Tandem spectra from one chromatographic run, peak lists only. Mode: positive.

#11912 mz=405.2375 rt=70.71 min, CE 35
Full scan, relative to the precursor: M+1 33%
(130.0226, 56)
(215.0576, 72)
(217.1117, 48)
(225.1618, 240)
(242.2135, 55)
(258.2474, 54)
(259.2376, 85)
(276.2247, 115)
(341.1598, 47)
(342.2650, 81)
(359.3495, 129)
(360.2709, 59)
(369.2879, 440)
(370.2974, 240)
(377.3529, 65)
(387.2856, 999)
(388.3588, 687)

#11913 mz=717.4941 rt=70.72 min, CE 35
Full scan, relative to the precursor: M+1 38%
(326.3016, 107)
(343.2745, 226)
(358.4119, 115)
(375.3370, 999)

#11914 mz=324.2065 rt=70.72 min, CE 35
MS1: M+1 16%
(268.1523, 999)

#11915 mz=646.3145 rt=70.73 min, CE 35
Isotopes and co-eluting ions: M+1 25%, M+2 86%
(210.0499, 170)
(218.1516, 61)
(261.2390, 50)
(263.0257, 43)
(274.1616, 77)
(309.2104, 655)
(313.0971, 210)
(321.1851, 44)
(325.2557, 49)
(337.3109, 67)
(346.2161, 50)
(347.2362, 47)
(362.2344, 46)
(370.2594, 198)
(371.2900, 193)
(381.6619, 43)
(388.3069, 75)
(391.4747, 42)
(396.3913, 192)
(398.3808, 70)
(403.1064, 46)
(414.3107, 512)
(431.2484, 124)
(442.3901, 62)
(471.3683, 95)
(499.3290, 999)
(517.3173, 874)
(525.6793, 56)
(529.2881, 50)
(566.0060, 42)
(571.5333, 234)
(581.0623, 68)
(610.6877, 42)
(627.6098, 62)
(628.4276, 135)
(636.9983, 87)

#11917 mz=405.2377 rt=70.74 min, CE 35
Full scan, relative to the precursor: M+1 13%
(130.0465, 42)
(193.1621, 43)
(215.0722, 46)
(225.1856, 245)
(258.2110, 57)
(259.1758, 85)
(276.2692, 80)
(342.2459, 65)
(359.2874, 113)
(360.3145, 53)
(369.2995, 411)
(370.2799, 255)
(377.4150, 63)
(387.2715, 999)
(388.3419, 612)

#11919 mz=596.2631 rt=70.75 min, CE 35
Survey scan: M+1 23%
(467.2393, 45)
(489.2614, 101)
(564.3319, 999)
(578.3620, 44)

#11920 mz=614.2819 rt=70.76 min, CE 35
(351.3060, 71)
(353.1190, 86)
(369.3716, 130)
(385.3067, 75)
(397.4269, 66)
(411.4034, 73)
(428.0452, 82)
(436.6820, 100)
(442.0964, 75)
(452.2743, 159)
(454.3073, 90)
(465.3073, 127)
(467.4980, 255)
(470.3763, 84)
(484.0941, 87)
(493.6028, 107)
(507.4118, 69)
(521.2690, 95)
(539.3189, 87)
(540.5952, 128)
(549.1279, 168)
(550.0153, 103)
(554.2774, 105)
(564.3524, 76)
(568.4207, 103)
(569.6029, 107)
(570.3597, 89)
(576.0934, 66)
(576.9800, 79)
(577.6793, 80)
(581.4375, 999)
(582.5098, 386)
(585.6220, 81)
(595.5043, 254)
(596.5388, 636)
(599.7582, 86)

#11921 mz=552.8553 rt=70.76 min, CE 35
(403.3458, 101)
(405.3481, 999)
(423.1844, 106)
(477.3521, 79)

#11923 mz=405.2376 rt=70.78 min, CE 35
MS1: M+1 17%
(130.0721, 58)
(193.2392, 49)
(196.1179, 42)
(225.0237, 250)
(258.1537, 78)
(259.2162, 71)
(276.3060, 103)
(342.3331, 69)
(359.2666, 124)
(360.2615, 61)
(369.2954, 434)
(370.3600, 225)
(377.4423, 49)
(387.2448, 999)
(388.2761, 733)

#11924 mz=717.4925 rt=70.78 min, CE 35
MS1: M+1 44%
(326.3024, 83)
(343.3828, 266)
(358.3227, 99)
(375.3386, 999)

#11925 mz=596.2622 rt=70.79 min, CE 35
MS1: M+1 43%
(489.2385, 106)
(564.3434, 999)

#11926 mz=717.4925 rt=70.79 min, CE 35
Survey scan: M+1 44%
(326.3394, 94)
(343.2855, 247)
(344.3549, 56)
(375.3513, 999)
(376.3821, 215)

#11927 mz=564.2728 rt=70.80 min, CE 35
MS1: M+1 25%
(271.0672, 77)
(272.2212, 62)
(273.2626, 41)
(275.2376, 45)
(316.2206, 70)
(401.4291, 71)
(403.3658, 105)
(404.2935, 64)
(417.3834, 260)
(418.3601, 999)
(419.2883, 472)
(433.1808, 45)
(434.1640, 45)
(435.3287, 42)
(436.1457, 100)
(437.1691, 47)
(473.3229, 45)
(476.2806, 87)
(490.2993, 71)
(491.4431, 65)
(547.5472, 118)
(548.3631, 311)

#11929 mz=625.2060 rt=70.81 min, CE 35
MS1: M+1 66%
(299.2246, 155)
(351.2319, 136)
(403.3076, 999)
(404.2692, 227)
(487.2713, 285)
(489.2411, 42)
(606.5613, 48)
(607.3274, 99)

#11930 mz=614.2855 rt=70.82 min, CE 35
(216.9341, 70)
(291.2040, 62)
(335.3409, 66)
(380.9000, 73)
(413.6955, 81)
(428.1174, 62)
(443.4212, 107)
(448.4855, 83)
(461.3645, 98)
(467.4121, 144)
(473.4984, 85)
(476.4652, 129)
(485.4570, 66)
(492.4785, 98)
(493.2855, 122)
(526.4736, 110)
(533.4470, 93)
(539.2236, 111)
(540.3826, 141)
(549.9432, 82)
(551.5679, 87)
(553.5499, 235)
(555.4782, 112)
(556.3329, 82)
(568.4314, 105)
(570.3058, 107)
(572.9438, 138)
(578.4001, 95)
(581.4793, 999)
(582.3489, 130)
(583.8832, 130)
(587.4171, 71)
(595.3817, 402)
(596.3058, 935)
(597.3389, 218)
(599.2586, 177)

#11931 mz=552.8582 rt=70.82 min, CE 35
(403.3092, 107)
(404.3217, 196)
(405.3136, 999)
(423.1584, 98)
(477.3749, 94)

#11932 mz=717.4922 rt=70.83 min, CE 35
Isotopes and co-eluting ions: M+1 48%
(326.2137, 101)
(343.2952, 223)
(375.3607, 999)
(376.4463, 192)

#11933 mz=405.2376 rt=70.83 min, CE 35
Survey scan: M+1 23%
(130.0051, 62)
(225.0858, 212)
(226.0886, 55)
(258.2225, 48)
(259.2063, 105)
(276.2325, 80)
(277.1940, 43)
(342.3382, 41)
(359.3619, 68)
(360.3115, 79)
(369.3089, 257)
(370.3062, 312)
(371.3802, 90)
(377.3889, 42)
(387.3195, 748)
(388.2743, 999)
(389.3527, 284)

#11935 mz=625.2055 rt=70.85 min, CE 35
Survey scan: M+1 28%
(299.1954, 154)
(309.1304, 41)
(351.1542, 168)
(403.2973, 999)
(404.3273, 195)
(487.1578, 375)
(607.2729, 81)

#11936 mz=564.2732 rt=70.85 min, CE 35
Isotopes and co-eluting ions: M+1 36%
(179.0541, 46)
(228.0251, 42)
(271.0281, 133)
(272.1617, 90)
(273.2874, 62)
(275.2269, 54)
(306.1193, 48)
(316.2402, 75)
(324.0724, 62)
(401.1895, 150)
(403.3463, 183)
(404.4175, 83)
(417.3953, 295)
(418.3500, 999)
(419.3018, 627)
(433.2482, 44)
(434.1418, 59)
(435.4949, 60)
(436.2451, 49)
(437.2775, 83)
(473.4577, 67)
(476.3586, 75)
(490.2890, 97)
(491.4102, 96)
(492.6721, 73)
(522.4690, 42)
(547.5374, 169)
(548.4112, 661)
(556.6382, 85)

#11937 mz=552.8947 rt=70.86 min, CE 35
(403.3513, 119)
(404.4287, 234)
(405.3073, 999)
(406.3470, 40)
(423.1846, 109)
(477.3020, 105)

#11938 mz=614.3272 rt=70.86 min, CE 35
(262.0908, 88)
(292.1420, 107)
(377.0038, 80)
(402.1974, 110)
(435.3947, 115)
(443.9855, 173)
(452.3254, 127)
(466.6609, 113)
(467.3846, 259)
(470.3094, 213)
(472.2258, 87)
(487.5422, 110)
(501.2547, 81)
(527.3178, 111)
(533.0014, 85)
(539.3506, 90)
(540.2014, 98)
(540.8806, 187)
(550.5936, 112)
(553.3385, 152)
(563.2624, 187)
(564.5350, 184)
(567.5727, 263)
(568.8233, 95)
(570.1434, 251)
(572.5638, 108)
(577.2766, 126)
(580.2221, 165)
(581.3453, 604)
(582.3810, 470)
(583.0321, 368)
(585.6518, 97)
(595.3696, 656)
(596.3879, 999)
(597.4344, 213)
(605.4258, 91)

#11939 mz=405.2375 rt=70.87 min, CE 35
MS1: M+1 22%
(130.0122, 65)
(193.0821, 48)
(225.1082, 218)
(226.0929, 43)
(258.2688, 56)
(259.2110, 102)
(276.2704, 79)
(277.1882, 46)
(342.2777, 50)
(343.3491, 40)
(359.2962, 89)
(360.2723, 102)
(369.3249, 285)
(370.3125, 371)
(371.3163, 116)
(387.2986, 725)
(388.2560, 999)
(389.2873, 346)

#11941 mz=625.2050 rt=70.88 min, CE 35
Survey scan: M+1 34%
(299.1401, 168)
(351.1782, 143)
(403.2903, 999)
(404.2739, 230)
(421.0717, 45)
(487.2143, 317)
(607.2606, 91)

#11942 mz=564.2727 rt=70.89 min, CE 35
(177.0821, 59)
(178.9899, 99)
(233.0392, 80)
(271.0955, 167)
(272.0660, 169)
(273.1931, 54)
(275.3380, 68)
(306.0560, 85)
(316.1843, 99)
(324.2642, 62)
(387.4339, 45)
(401.2716, 201)
(403.2698, 422)
(404.2194, 165)
(417.3741, 417)
(418.3393, 999)
(419.3348, 669)
(433.2308, 72)
(434.1719, 106)
(436.1054, 111)
(437.0706, 156)
(462.4001, 55)
(473.4102, 162)
(476.4399, 92)
(490.2729, 123)
(491.3820, 97)
(501.0807, 65)
(501.9689, 54)
(504.5092, 56)
(520.3940, 46)
(521.5270, 51)
(530.2114, 51)
(547.5175, 227)
(548.4171, 978)
(556.2483, 83)
(557.1306, 80)

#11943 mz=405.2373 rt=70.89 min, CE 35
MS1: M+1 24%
(130.0580, 67)
(193.1667, 55)
(225.0778, 247)
(258.2383, 60)
(259.2138, 88)
(276.2220, 75)
(342.3022, 74)
(359.2776, 102)
(360.3026, 79)
(369.2896, 330)
(370.3217, 304)
(371.3492, 85)
(377.3405, 53)
(387.2891, 881)
(388.2630, 999)
(389.4024, 208)

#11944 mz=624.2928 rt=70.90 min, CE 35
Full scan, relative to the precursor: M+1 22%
(403.3170, 999)

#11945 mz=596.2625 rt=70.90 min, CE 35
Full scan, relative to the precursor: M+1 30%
(489.2346, 90)
(564.3165, 999)
(565.3115, 326)

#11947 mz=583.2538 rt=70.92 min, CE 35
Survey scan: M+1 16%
(280.1791, 88)
(304.2280, 155)
(342.2470, 49)
(356.2773, 52)
(366.3412, 42)
(374.1132, 58)
(384.2607, 50)
(402.2687, 999)
(403.3721, 154)
(404.3956, 62)
(510.3506, 99)
(511.5074, 80)
(521.4184, 72)
(539.4599, 109)
(547.3245, 52)
(555.4276, 151)
(556.4391, 42)
(564.6309, 74)
(565.4611, 251)
(566.4697, 129)
(567.3903, 57)
(568.3975, 137)

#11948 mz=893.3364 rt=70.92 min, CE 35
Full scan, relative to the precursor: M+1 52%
(317.1434, 156)
(366.2123, 194)
(431.3399, 147)
(472.8610, 151)
(503.6615, 213)
(516.0125, 125)
(540.4064, 118)
(549.4616, 122)
(569.5323, 104)
(575.4784, 105)
(590.4763, 185)
(602.1936, 114)
(639.1992, 201)
(641.8387, 102)
(653.6767, 186)
(659.5048, 138)
(693.5583, 130)
(710.1474, 245)
(717.4977, 215)
(718.6325, 128)
(728.3913, 144)
(743.4560, 111)
(745.5916, 101)
(748.6175, 384)
(753.0220, 101)
(755.0250, 244)
(763.4146, 183)
(776.0629, 126)
(819.3949, 389)
(821.8705, 150)
(846.5107, 133)
(848.9228, 276)
(864.8795, 103)
(874.5225, 999)
(875.5065, 267)
(883.8899, 330)

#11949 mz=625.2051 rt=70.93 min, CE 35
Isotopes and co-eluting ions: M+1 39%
(215.0447, 42)
(299.1224, 567)
(300.1303, 80)
(309.2765, 144)
(310.3228, 43)
(311.1660, 69)
(327.1790, 83)
(351.1438, 527)
(352.1000, 94)
(365.3047, 45)
(403.2928, 205)
(404.3088, 598)
(405.3547, 152)
(433.1380, 40)
(443.1659, 59)
(469.1902, 148)
(487.1528, 999)
(488.2666, 258)
(489.2595, 74)
(490.2979, 59)
(589.3947, 43)
(607.3185, 266)
(608.3132, 95)

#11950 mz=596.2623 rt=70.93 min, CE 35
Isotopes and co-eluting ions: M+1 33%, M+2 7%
(489.2723, 81)
(564.3542, 999)
(565.3386, 369)

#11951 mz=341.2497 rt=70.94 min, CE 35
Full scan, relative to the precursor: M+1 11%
(323.2785, 999)

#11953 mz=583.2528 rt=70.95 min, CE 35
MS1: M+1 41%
(280.1826, 96)
(304.2350, 199)
(342.2410, 59)
(356.3337, 49)
(358.3671, 61)
(366.2557, 84)
(374.1732, 55)
(384.3232, 56)
(402.2607, 999)
(403.3047, 151)
(404.3342, 67)
(509.2805, 58)
(510.2973, 89)
(511.4854, 89)
(521.3443, 93)
(523.3810, 63)
(539.4153, 104)
(547.3409, 46)
(555.4413, 179)
(564.6337, 56)
(565.4118, 313)
(566.4232, 106)
(567.3657, 93)
(568.3695, 129)

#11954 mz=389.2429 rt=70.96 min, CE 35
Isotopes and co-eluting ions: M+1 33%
(114.0759, 43)
(130.0794, 267)
(142.0622, 161)
(159.0735, 999)
(184.0978, 318)
(259.2564, 43)
(260.2707, 244)
(371.3271, 86)
(372.3792, 547)

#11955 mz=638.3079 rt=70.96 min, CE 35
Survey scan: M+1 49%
(403.2738, 999)
(619.5607, 60)
(620.5472, 51)

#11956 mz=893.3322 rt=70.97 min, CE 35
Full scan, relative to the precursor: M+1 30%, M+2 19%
(360.4179, 84)
(449.3766, 150)
(459.5391, 126)
(460.4692, 77)
(495.7476, 62)
(548.2366, 151)
(568.3513, 167)
(578.4670, 98)
(657.5054, 152)
(671.4197, 155)
(678.5916, 90)
(695.0936, 160)
(707.2781, 98)
(719.3102, 82)
(725.4267, 217)
(727.6371, 115)
(745.4737, 64)
(763.5064, 62)
(772.6493, 88)
(774.8712, 100)
(779.4650, 299)
(783.0842, 91)
(801.7589, 62)
(838.5219, 123)
(846.6194, 201)
(847.5938, 75)
(848.8127, 99)
(850.2437, 83)
(855.7512, 229)
(863.5986, 112)
(866.4990, 79)
(871.0078, 220)
(873.7623, 211)
(874.9622, 999)
(875.8563, 234)
(876.7223, 77)

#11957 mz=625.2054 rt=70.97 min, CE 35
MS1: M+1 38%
(215.1853, 48)
(299.1548, 458)
(300.2781, 89)
(309.1641, 158)
(311.1939, 60)
(323.2449, 41)
(327.1748, 105)
(351.1555, 582)
(352.2823, 82)
(403.3226, 195)
(404.3594, 487)
(405.4661, 133)
(469.1826, 86)
(487.1881, 999)
(488.2010, 229)
(489.1898, 110)
(505.8309, 66)
(579.3506, 40)
(589.3784, 55)
(607.2014, 289)
(608.2700, 114)

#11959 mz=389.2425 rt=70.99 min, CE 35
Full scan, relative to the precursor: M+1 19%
(130.0623, 280)
(142.0569, 165)
(158.9984, 999)
(184.0560, 320)
(260.2343, 105)
(372.3322, 326)

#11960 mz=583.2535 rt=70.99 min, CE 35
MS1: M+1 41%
(280.2193, 53)
(304.2624, 171)
(342.2678, 53)
(356.3198, 43)
(358.2504, 59)
(366.2479, 68)
(374.2599, 68)
(384.3122, 56)
(387.3301, 50)
(402.2964, 999)
(403.2568, 165)
(404.4199, 44)
(509.3664, 64)
(510.3268, 82)
(511.4406, 93)
(521.3962, 96)
(539.4231, 120)
(547.4538, 41)
(555.2808, 183)
(565.4368, 286)
(566.4297, 82)
(567.3812, 91)
(568.4045, 85)

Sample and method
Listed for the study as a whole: Petroselinum crispum, blank sample
Instrument: LTQ-FT (Thermo Fisher Scientific)
This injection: cultivar: Paramount; organism: Petroselinum crispum; treatment: cultivation shelf grown
Project: LC-MS analysis of parsley
Accession: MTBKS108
